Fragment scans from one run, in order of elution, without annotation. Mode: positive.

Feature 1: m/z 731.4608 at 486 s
89.0610[3]
133.0864[6]
177.1140[2]
255.2319[2]
283.2652[56]
284.2682[15]
437.2381[2]
481.2647[2]
727.9413[7]
728.4390[4]
728.9410[2]
731.4584[100]

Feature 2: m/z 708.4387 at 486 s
89.0612[6]
133.0870[10]
177.1139[6]
184.0735[6]
255.2333[11]
283.2656[100]
284.2679[20]
437.2393[3]
481.2636[3]
705.4247[16]
705.9250[12]
706.4226[7]
706.9277[4]
708.4323[93]

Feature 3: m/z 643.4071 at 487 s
89.0597[1]
133.0870[2]
137.0587[1]
239.2376[1]
243.1234[1]
256.2411[1]
283.2664[19]
284.2696[4]
285.2718[1]
334.1459[8]
639.8840[2]
640.3837[2]
641.3845[2]
643.4077[100]

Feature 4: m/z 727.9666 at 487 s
133.0877[9]
177.1113[4]
255.2337[10]
283.2652[100]
284.2682[17]

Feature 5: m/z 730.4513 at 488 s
89.0602[7]
133.0866[14]
177.1136[3]
239.2406[3]
255.2338[85]
256.2365[18]
283.2650[89]
284.2678[19]
713.5079[3]
727.4358[13]
727.9388[12]
728.4427[6]
728.9447[4]
730.4463[100]

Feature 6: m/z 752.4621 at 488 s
89.0612[3]
133.0876[8]
177.1137[4]
227.2041[4]
255.2332[22]
283.2652[86]
284.2679[17]
749.4478[12]
749.9514[15]
750.4422[5]
750.9569[4]
752.4586[100]

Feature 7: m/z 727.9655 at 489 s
89.0613[4]
133.0870[12]
177.1129[4]
255.2334[100]
256.2371[10]
283.2654[58]
284.2694[11]
713.5085[4]

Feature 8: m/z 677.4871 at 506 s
133.0868[4]
177.1145[2]
184.0748[28]
283.2644[4]
311.2955[11]
312.2991[4]
437.2420[2]
525.2847[2]
677.4858[100]

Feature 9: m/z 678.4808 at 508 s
89.0606[5]
125.0018[4]
133.0820[4]
184.0749[100]
185.0778[10]
311.2976[12]
312.3051[3]
353.2718[3]
678.4838[23]

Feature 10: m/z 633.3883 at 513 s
89.0605[2]
133.0842[2]
155.0705[2]
166.0910[2]
283.2653[48]
284.2680[9]
311.2956[10]
312.2974[5]
393.2111[2]
479.2573[3]
481.2671[4]
567.3076[2]
630.3797[2]
633.3849[100]

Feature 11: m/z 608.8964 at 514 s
89.0619[5]
133.0851[13]
283.2646[100]
284.2682[20]
311.2978[6]
437.2408[4]
606.7044[12]
607.0338[8]
607.3600[3]

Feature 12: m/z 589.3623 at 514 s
89.0618[2]
133.0850[1]
283.2643[37]
284.2678[9]
311.2962[1]
586.3514[2]
586.8510[2]
589.3600[100]

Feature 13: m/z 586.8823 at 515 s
89.0607[5]
133.0880[6]
283.2653[100]
284.2678[20]
311.2965[5]

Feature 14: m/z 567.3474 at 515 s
133.0874[2]
283.2649[38]
284.2683[8]
391.1969[1]
435.2247[1]
564.3370[2]
564.8369[2]
567.3471[100]

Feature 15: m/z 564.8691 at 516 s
89.0611[4]
133.0862[5]
283.2648[100]
284.2687[24]

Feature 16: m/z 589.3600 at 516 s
89.0613[5]
95.0869[3]
133.0865[8]
155.0740[3]
177.1132[5]
239.2377[3]
283.2650[69]
284.2689[14]
311.2984[14]
312.2939[3]
479.2484[3]
587.5507[6]
589.3618[100]

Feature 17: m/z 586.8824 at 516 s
89.0587[8]
95.0862[4]
123.1158[5]
133.0863[7]
144.0766[4]
177.1155[8]
283.2656[100]
284.2673[17]
285.2731[5]
311.2958[32]
558.0191[5]
583.8978[5]
584.3940[6]

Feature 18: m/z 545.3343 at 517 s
283.2656[40]
284.2688[10]
285.2750[2]
435.2150[1]
542.3239[1]
542.8266[1]
545.3331[100]

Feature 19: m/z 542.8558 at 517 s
89.0614[4]
133.0866[4]
283.2655[100]
284.2685[22]
311.2979[3]

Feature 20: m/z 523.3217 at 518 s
283.2649[46]
284.2690[10]
347.1710[2]
520.3115[2]
520.8154[2]
521.3198[2]
523.3207[100]

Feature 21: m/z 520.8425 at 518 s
283.2651[100]
284.2681[19]
285.2727[3]

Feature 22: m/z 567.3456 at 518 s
87.0453[3]
89.0607[3]
133.0854[10]
177.1089[6]
283.1963[3]
283.2648[100]
284.2662[22]
311.2975[10]
312.2986[3]
377.2200[4]
567.3426[16]

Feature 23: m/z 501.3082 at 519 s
283.2653[67]
284.2693[13]
498.3006[9]
498.8032[4]
499.2990[3]
501.3069[100]

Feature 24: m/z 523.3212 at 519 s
89.0590[3]
133.0840[2]
184.0740[5]
238.0991[3]
283.2648[71]
284.2690[14]
520.3050[3]
520.8172[3]
523.3199[100]

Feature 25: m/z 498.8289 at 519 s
89.0617[4]
95.0870[4]
277.1034[3]
283.2643[100]
284.2695[24]

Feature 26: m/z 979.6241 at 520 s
133.0869[1]
177.1130[1]
227.2022[1]
283.2655[12]
284.2685[7]
285.2756[1]
958.6479[1]
975.6812[2]
976.6758[2]
977.6778[1]
979.6247[100]

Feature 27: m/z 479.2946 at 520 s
109.1022[4]
233.0694[3]
260.1114[4]
277.0996[4]
283.2652[60]
284.2670[14]
348.1628[3]
476.2855[14]
476.7840[10]
477.2893[3]
479.2935[100]

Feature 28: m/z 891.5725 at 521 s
133.0854[1]
184.0753[1]
283.2645[7]
284.2685[5]
285.2715[1]
311.2982[1]
887.6215[1]
888.6243[1]
891.5721[100]

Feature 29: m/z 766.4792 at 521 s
89.0622[3]
133.0872[8]
184.0743[3]
311.2966[65]
312.2997[14]
313.3046[2]
481.2646[2]
763.4626[7]
763.9650[5]
764.4646[2]
766.4741[100]

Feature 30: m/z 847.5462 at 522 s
133.0876[1]
283.2648[5]
284.2686[4]
285.2720[1]
311.2972[2]
312.2974[1]
847.5459[100]

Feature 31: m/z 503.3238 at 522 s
283.2655[67]
284.2685[12]
500.3158[5]
501.3176[4]
503.3227[100]

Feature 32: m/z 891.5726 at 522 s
133.0853[2]
177.1138[1]
184.0744[4]
227.2039[2]
283.2651[13]
284.2685[6]
285.2721[2]
311.2979[3]
744.4594[1]
854.5212[1]
855.0308[1]
889.5520[1]
890.0526[1]
891.5714[100]

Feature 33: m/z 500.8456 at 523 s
89.0630[7]
196.0894[4]
283.2645[100]
284.2682[17]
311.2990[3]

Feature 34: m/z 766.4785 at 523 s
89.0603[5]
133.0860[5]
177.1148[2]
184.0743[2]
305.1604[2]
311.2967[70]
312.3007[16]
393.2159[2]
481.2692[3]
763.4658[6]
763.9664[5]
764.4643[3]
766.4741[100]

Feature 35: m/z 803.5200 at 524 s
133.0865[1]
184.0741[10]
185.0775[1]
283.2650[3]
284.2678[3]
285.2726[1]
311.2956[3]
312.2997[1]
744.4543[1]
803.5185[100]

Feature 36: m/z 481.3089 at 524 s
184.0744[5]
283.2666[52]
284.2654[7]
478.3017[4]
478.7956[4]
481.3088[100]

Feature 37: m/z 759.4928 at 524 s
133.0863[1]
184.0744[4]
283.2646[1]
284.2678[1]
285.2710[1]
311.2957[5]
312.3003[1]
700.4346[1]
722.4410[1]
759.4926[100]

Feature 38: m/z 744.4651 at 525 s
89.0612[3]
133.0864[4]
177.1164[4]
184.0748[7]
311.2970[61]
312.2991[15]
313.3032[3]
437.2429[2]
722.4482[2]
741.4532[6]
741.9535[5]
742.4571[3]
744.4609[100]

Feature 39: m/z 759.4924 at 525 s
133.0856[1]
184.0736[11]
185.0803[1]
227.2031[1]
283.2648[1]
284.2706[1]
285.2717[1]
311.2971[7]
312.2971[2]
700.4243[1]
700.9398[1]
701.4310[1]
759.4919[100]

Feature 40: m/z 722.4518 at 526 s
89.0604[2]
133.0861[3]
177.1152[2]
184.0742[10]
227.2045[2]
261.1354[2]
287.1484[2]
311.2961[49]
312.2983[14]
437.2404[2]
719.4424[4]
719.9436[3]
720.4388[3]
722.4477[100]

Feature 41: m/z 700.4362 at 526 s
89.0610[3]
133.0864[6]
177.1127[4]
199.1710[2]
227.1989[4]
305.1622[2]
311.2971[56]
312.3027[14]
313.3040[3]
437.2335[2]
697.4183[4]
697.9310[2]
698.4262[2]
700.4334[100]

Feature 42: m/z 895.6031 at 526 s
133.0865[5]
184.0735[8]
199.1669[3]
227.2025[18]
228.2051[3]
283.2640[11]
284.2661[6]
835.6682[3]
891.5775[21]
892.5722[27]
892.6793[4]
893.5769[12]
893.8679[6]
895.6041[100]

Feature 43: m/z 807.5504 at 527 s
133.0857[1]
184.0746[7]
227.2020[1]
283.2657[6]
284.2692[5]
285.2700[1]
311.2948[1]
803.5213[1]
804.5112[1]
805.4747[1]
805.8165[1]
807.5509[100]

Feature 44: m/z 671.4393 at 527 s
89.0602[1]
133.0893[1]
177.1174[1]
199.1707[4]
227.2005[3]
311.2952[11]
312.2992[4]
671.4400[100]

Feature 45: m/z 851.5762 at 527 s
133.0876[2]
184.0758[11]
227.2026[11]
283.2636[10]
284.2677[6]
305.1633[2]
788.5989[2]
847.5351[6]
847.6713[2]
848.5494[17]
848.6639[2]
849.5441[4]
849.8340[5]
851.5775[100]

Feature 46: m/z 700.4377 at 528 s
89.0603[3]
90.0625[2]
133.0859[6]
199.1699[6]
227.1998[7]
261.1324[2]
311.2956[41]
312.3009[11]
481.2587[2]
525.3058[2]
697.4294[3]
697.9351[2]
698.9271[3]
700.4343[100]

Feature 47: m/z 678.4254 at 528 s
133.0818[4]
177.1135[3]
184.0762[3]
199.1695[7]
227.2034[6]
267.2716[2]
311.2959[41]
312.3002[13]
674.7386[4]
675.0762[4]
675.4121[4]
675.9134[4]
676.4032[2]
678.4210[100]

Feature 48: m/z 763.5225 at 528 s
89.0618[1]
184.0742[7]
283.2643[4]
284.2703[3]
285.2702[1]
311.2968[2]
760.4931[1]
760.6240[1]
763.5234[100]

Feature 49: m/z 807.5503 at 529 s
146.9809[6]
184.0741[100]
227.2031[14]
283.2611[3]
284.2709[4]
309.2862[4]
311.2984[5]
619.5743[10]
803.5237[17]
804.5234[40]
805.4963[13]
805.5329[19]
805.8121[8]
807.5512[49]

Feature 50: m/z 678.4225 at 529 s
133.0869[5]
177.1131[5]
184.0754[6]
199.1698[6]
227.2010[10]
311.2958[41]
312.2982[5]
393.2104[4]
659.4078[5]
674.7449[7]
675.0734[9]
675.4695[100]
676.4735[45]
678.4207[96]

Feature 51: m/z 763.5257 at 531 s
184.0742[100]
185.0784[6]
227.2008[7]
309.2811[10]
311.2964[5]
759.4857[6]
760.4951[38]
760.6246[5]
761.4971[18]
761.6309[5]
763.5273[20]

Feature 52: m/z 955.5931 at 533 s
89.0614[4]
133.0866[7]
184.0757[3]
199.1705[61]
200.1712[8]
227.2015[66]
228.2021[8]
503.3261[3]
525.2845[3]
889.5519[3]
952.5758[5]
953.0956[7]
953.6016[6]
955.5869[100]

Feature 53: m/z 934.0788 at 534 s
89.0596[3]
133.0865[9]
177.1145[3]
199.1700[45]
200.1739[6]
227.2024[57]
228.2044[8]
911.5673[2]
930.5639[3]
931.0940[4]
931.5990[6]
932.1113[3]
932.5591[2]
934.0768[100]

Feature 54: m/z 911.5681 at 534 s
89.0609[3]
133.0871[7]
177.1137[3]
184.0748[3]
199.1704[50]
200.1739[7]
227.2018[54]
228.2072[9]
375.2029[2]
908.5469[4]
909.0771[4]
909.5819[5]
911.5630[100]

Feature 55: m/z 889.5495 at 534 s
89.0613[4]
133.0865[7]
177.1115[3]
184.0752[10]
199.1708[45]
200.1749[6]
227.2018[51]
228.2056[8]
349.1842[2]
525.2889[2]
887.0443[3]
887.5515[5]
888.0424[4]
889.5491[100]

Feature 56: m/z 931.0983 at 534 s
89.0606[8]
133.0867[14]
177.1153[4]
199.1705[99]
200.1744[16]
227.2017[100]
228.2074[12]
305.1581[4]
525.2907[4]
867.5317[6]
889.5396[3]
922.5786[3]

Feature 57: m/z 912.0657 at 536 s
89.0614[3]
133.0852[4]
183.1764[2]
199.1706[47]
200.1718[6]
227.2023[44]
228.2047[9]
845.5201[3]
846.0259[4]
889.5456[3]
908.5585[3]
909.0828[5]
909.5721[5]
912.0614[100]

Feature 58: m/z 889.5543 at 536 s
89.0617[3]
133.0865[7]
177.1143[3]
184.0735[7]
199.1707[45]
200.1734[8]
227.2022[54]
228.2058[9]
437.2429[2]
525.2881[2]
886.5416[4]
887.0651[4]
887.5458[4]
889.5489[100]

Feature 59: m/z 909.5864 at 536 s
89.0610[9]
133.0874[18]
177.1148[8]
199.1710[94]
200.1746[14]
227.2020[100]
228.2043[17]
255.2317[6]
349.1843[4]
525.2895[4]
824.0056[4]
845.5156[5]
846.0130[4]
909.5832[9]

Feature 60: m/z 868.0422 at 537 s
133.0857[5]
177.1130[2]
184.0739[3]
199.1704[42]
200.1735[6]
227.2022[49]
228.2047[9]
845.5157[2]
864.5284[2]
865.0474[3]
865.5294[3]
865.5537[3]
866.0253[2]
868.0361[100]

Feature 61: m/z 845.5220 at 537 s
89.0624[2]
133.0866[7]
155.1435[2]
177.1105[2]
184.0729[6]
199.1700[41]
200.1740[6]
227.2021[52]
228.2054[8]
525.2921[2]
842.5052[2]
843.0269[3]
843.5139[3]
845.5208[100]

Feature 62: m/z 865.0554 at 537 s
89.0610[5]
133.0872[15]
155.1439[3]
177.1136[5]
183.1749[4]
184.0759[6]
199.1704[100]
200.1737[13]
227.2024[100]
228.2051[17]
481.2655[5]
525.2955[3]

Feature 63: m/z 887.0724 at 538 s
133.0854[12]
155.1437[4]
171.1398[5]
177.1141[5]
184.0745[11]
199.1709[87]
200.1727[10]
227.2028[100]
228.2066[14]
255.2343[6]
287.1494[4]
459.2892[3]
525.2952[5]
887.0630[6]

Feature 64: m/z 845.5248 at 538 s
89.0612[2]
133.0871[6]
155.1422[2]
177.1135[2]
183.1763[2]
184.0747[4]
199.1704[39]
200.1740[5]
227.2017[47]
228.2059[8]
481.2682[2]
842.5181[2]
843.5181[3]
845.5207[100]

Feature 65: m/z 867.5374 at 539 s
133.0870[5]
155.1453[2]
184.0743[4]
199.1706[37]
200.1738[5]
227.2019[38]
228.2043[5]
349.1844[2]
437.2382[1]
525.2893[2]
801.4936[2]
865.0441[2]
865.5370[2]
867.5338[100]

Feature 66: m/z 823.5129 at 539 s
133.0865[4]
184.0743[100]
185.0759[4]
199.1705[49]
200.1743[6]
227.2013[47]
228.2058[8]
823.5076[94]

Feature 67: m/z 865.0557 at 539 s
89.0609[5]
133.0868[15]
155.1428[3]
171.1397[4]
177.1118[7]
183.1722[5]
184.0747[9]
199.1700[83]
200.1736[12]
227.2011[100]
228.2053[14]
255.2300[5]
481.2654[4]

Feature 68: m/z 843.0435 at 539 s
89.0621[4]
133.0856[13]
177.1108[4]
183.1750[4]
184.0739[33]
185.0762[3]
199.1706[83]
200.1724[9]
227.2015[100]
228.2044[15]
481.2683[3]
840.6522[4]

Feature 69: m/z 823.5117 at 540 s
89.0599[2]
133.0864[4]
184.0741[71]
185.0777[4]
199.1707[41]
200.1736[6]
227.2023[44]
228.2051[6]
820.4963[2]
821.0273[2]
823.5082[100]

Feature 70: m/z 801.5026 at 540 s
133.0869[7]
155.1433[3]
177.1130[3]
184.0742[91]
185.0779[5]
199.1702[40]
200.1730[6]
227.2012[43]
228.2041[7]
659.6010[4]
799.6758[3]
801.4952[100]

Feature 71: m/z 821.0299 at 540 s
95.0868[3]
133.0881[11]
155.1449[4]
177.1128[6]
183.1752[7]
184.0743[94]
185.0798[4]
199.1705[94]
200.1749[12]
227.2018[100]
228.2050[16]
255.2309[5]
481.2636[3]
762.5813[3]

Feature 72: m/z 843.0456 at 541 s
133.0849[11]
155.1425[7]
177.1135[5]
184.0745[65]
185.0773[5]
199.1711[89]
200.1744[15]
227.2016[100]
228.2052[22]
255.2336[10]
437.2407[4]
481.2690[6]
525.2947[4]
840.6558[9]

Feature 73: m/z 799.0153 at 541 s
89.0612[4]
133.0862[7]
184.0743[100]
185.0771[4]
199.1703[56]
200.1746[5]
227.2023[64]
228.2054[10]
659.6024[4]

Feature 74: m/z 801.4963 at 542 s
133.0871[3]
184.0741[64]
185.0791[4]
199.1706[30]
200.1747[6]
227.2016[33]
228.2037[6]
659.6014[4]
798.4882[3]
799.6754[2]
801.4941[100]

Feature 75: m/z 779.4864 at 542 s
89.0606[2]
133.0864[5]
155.1427[2]
183.1763[2]
184.0735[4]
199.1705[38]
200.1741[6]
227.2016[41]
228.2049[6]
255.2332[2]
481.2631[2]
776.4661[3]
776.9889[2]
779.4822[100]

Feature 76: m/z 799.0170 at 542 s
133.0872[8]
184.0744[100]
185.0772[6]
199.1706[47]
200.1731[7]
227.2019[61]
228.2052[9]
659.6031[4]

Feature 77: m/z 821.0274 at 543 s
89.0612[3]
133.0863[5]
177.1131[4]
184.0745[100]
185.0762[3]
199.1697[40]
200.1725[5]
227.2028[44]
228.2042[8]
255.2348[6]

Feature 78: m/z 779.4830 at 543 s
89.0604[2]
133.0866[2]
155.1420[1]
177.1148[2]
184.0743[5]
199.1705[31]
200.1728[4]
227.2018[34]
228.2047[6]
255.2338[2]
776.4702[2]
776.9817[2]
777.4720[1]
779.4814[100]

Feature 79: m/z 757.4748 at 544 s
89.0609[2]
133.0869[4]
155.1442[3]
171.1374[2]
177.1115[1]
183.1756[1]
184.0740[18]
199.1698[33]
200.1739[5]
227.2015[33]
228.2049[7]
255.2317[1]
754.4610[2]
757.4675[100]

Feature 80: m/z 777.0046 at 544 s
89.0613[7]
133.0873[11]
155.1436[5]
171.1399[6]
177.1145[5]
184.0739[30]
199.1698[83]
200.1722[12]
227.2021[100]
228.2048[16]
255.2318[7]

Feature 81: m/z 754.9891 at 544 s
89.0623[5]
133.0875[10]
177.1131[5]
183.1752[6]
184.0737[12]
199.1702[86]
200.1737[10]
227.2018[100]
228.2069[17]
255.2339[6]

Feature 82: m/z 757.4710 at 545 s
89.0603[2]
133.0863[3]
155.1441[2]
177.1134[2]
184.0745[19]
199.1699[29]
200.1735[4]
227.2017[32]
228.2062[6]
255.2327[2]
754.4542[2]
754.9577[1]
755.4562[2]
757.4681[100]

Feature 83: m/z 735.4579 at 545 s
109.1029[1]
133.0867[3]
155.1424[2]
171.1422[1]
184.0731[3]
199.1703[34]
200.1746[4]
227.2018[43]
228.2056[8]
255.2319[3]
331.1773[1]
732.4545[2]
735.4548[100]

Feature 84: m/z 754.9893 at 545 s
89.0606[6]
133.0859[13]
155.1437[3]
171.1368[6]
177.1148[4]
183.1734[3]
184.0749[21]
199.1699[100]
200.1752[9]
227.2020[96]
228.2059[17]
255.2322[11]
331.1742[3]
437.2429[3]

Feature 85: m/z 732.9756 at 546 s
89.0613[4]
133.0878[7]
155.1443[5]
171.1405[5]
183.1747[7]
184.0741[7]
199.1706[85]
200.1746[15]
227.1434[3]
227.2018[100]
228.2066[12]
255.2343[9]
393.2143[3]

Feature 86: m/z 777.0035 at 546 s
133.0871[18]
171.1397[16]
184.0746[67]
185.0762[4]
199.1710[79]
200.1718[8]
227.2017[100]
228.2034[19]
255.2325[14]
371.2372[4]
437.2390[6]
481.2620[4]
633.5831[5]
735.4514[5]

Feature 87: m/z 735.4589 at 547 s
89.0604[3]
133.0874[3]
155.1427[3]
171.1391[2]
184.0720[3]
199.1704[24]
200.1745[5]
227.2025[29]
228.2056[5]
255.2328[3]
732.4460[2]
732.9459[2]
733.4387[2]
735.4562[100]

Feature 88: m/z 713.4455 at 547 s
89.0620[2]
133.0870[4]
155.1434[1]
177.1138[2]
183.1780[2]
199.1706[31]
200.1750[6]
227.2016[39]
228.2057[5]
255.2334[2]
710.4282[2]
710.9365[2]
711.4392[1]
713.4405[100]

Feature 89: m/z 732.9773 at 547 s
81.0700[3]
133.0868[12]
155.1427[7]
171.1390[5]
177.1128[6]
183.1759[7]
184.0748[6]
199.1705[79]
200.1722[12]
227.2011[100]
228.2047[16]
255.2330[11]
287.1534[4]
399.2879[3]

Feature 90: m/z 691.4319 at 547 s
89.0593[2]
133.0844[5]
199.1703[35]
200.1744[7]
227.2027[34]
228.2059[10]
287.1546[2]
311.2960[7]
312.2991[4]
688.4185[2]
689.4348[3]
691.4300[100]

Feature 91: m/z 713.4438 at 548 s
89.0622[2]
95.0871[2]
133.0878[4]
171.1426[3]
177.1154[2]
199.1710[26]
200.1729[5]
227.2020[33]
228.2023[6]
255.2345[2]
437.2342[1]
710.4363[2]
710.9314[3]
713.4421[100]

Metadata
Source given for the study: food metagenome
Acquired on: maXis
Method: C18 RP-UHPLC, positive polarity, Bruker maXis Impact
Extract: ethanol
Dataset: GFOP - Food - Plate5 meat
